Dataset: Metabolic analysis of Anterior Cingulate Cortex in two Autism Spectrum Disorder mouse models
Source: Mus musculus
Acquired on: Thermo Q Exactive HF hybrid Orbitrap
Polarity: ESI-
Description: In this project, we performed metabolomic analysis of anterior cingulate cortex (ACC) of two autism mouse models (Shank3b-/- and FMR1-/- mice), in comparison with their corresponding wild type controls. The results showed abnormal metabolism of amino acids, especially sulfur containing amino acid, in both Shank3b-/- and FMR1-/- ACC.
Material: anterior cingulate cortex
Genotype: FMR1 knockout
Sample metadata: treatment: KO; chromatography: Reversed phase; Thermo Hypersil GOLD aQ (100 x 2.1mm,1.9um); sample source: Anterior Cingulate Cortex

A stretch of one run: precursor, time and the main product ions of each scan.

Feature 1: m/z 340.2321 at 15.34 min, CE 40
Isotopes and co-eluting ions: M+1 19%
HIGH [50-100%]	255.2160
MID [10-50%]	107.0208	157.0303	208.9910	219.7576	262.1546

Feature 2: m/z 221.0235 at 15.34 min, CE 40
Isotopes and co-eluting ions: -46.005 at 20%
HIGH [50-100%]	221.0238
MID [10-50%]	89.0023
LOW [0-10%]	84.0922	87.0067	172.9571

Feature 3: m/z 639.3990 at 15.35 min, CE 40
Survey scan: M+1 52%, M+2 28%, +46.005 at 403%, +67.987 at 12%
HIGH [50-100%]	395.1755
MID [10-50%]	363.1485	639.3986
LOW [0-10%]	224.9702	239.8602	247.8809	302.2723	302.3091	379.1442	582.9184

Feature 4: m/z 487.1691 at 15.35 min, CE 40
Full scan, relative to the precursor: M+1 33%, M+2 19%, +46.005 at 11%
HIGH [50-100%]	487.1657
MID [10-50%]	130.0178	302.2810	455.1437	473.4286
LOW [0-10%]	79.9716

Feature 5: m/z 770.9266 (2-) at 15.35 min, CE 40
HIGH [50-100%]	302.2758	835.2823
MID [10-50%]	111.0694	111.7511	114.1852	279.2324	281.2501	290.0888	308.2951	426.6386	438.1444	547.9918	1359.2648	1366.2843

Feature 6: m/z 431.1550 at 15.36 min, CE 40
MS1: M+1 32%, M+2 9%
HIGH [50-100%]	116.9289	142.9254	160.9360
MID [10-50%]	96.0863	242.7552	302.2763	431.1581

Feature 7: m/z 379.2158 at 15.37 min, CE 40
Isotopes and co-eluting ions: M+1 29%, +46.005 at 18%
HIGH [50-100%]	134.9928	302.3034
MID [10-50%]	62.9736	122.9753	133.0095

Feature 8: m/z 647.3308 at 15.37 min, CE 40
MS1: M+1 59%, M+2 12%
HIGH [50-100%]	647.3298
MID [10-50%]	65.6939	80.3109	87.4546	230.9952	242.5542

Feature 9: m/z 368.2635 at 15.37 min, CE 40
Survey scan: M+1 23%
HIGH [50-100%]	61.9887	63.9272	99.9553	106.0314

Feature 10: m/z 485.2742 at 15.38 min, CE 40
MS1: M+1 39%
HIGH [50-100%]	115.9211	116.9288
MID [10-50%]	208.9764	241.0027	302.3018	485.2740
LOW [0-10%]	80.0325	111.0717	387.3915

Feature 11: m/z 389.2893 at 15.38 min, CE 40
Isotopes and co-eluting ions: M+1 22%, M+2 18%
HIGH [50-100%]	105.0176	145.0298	302.3040
MID [10-50%]	71.9683	86.1048	127.1685	219.2592	262.3179	273.7306	283.2644	302.2685	355.0139

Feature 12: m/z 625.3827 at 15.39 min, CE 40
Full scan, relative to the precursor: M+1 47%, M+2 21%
HIGH [50-100%]	381.1599
MID [10-50%]	363.1496	625.3824
LOW [0-10%]	59.0140	210.9566	212.9353	222.9558	228.9284	309.2975	347.1189	365.1286	565.5405	607.3698	609.3531
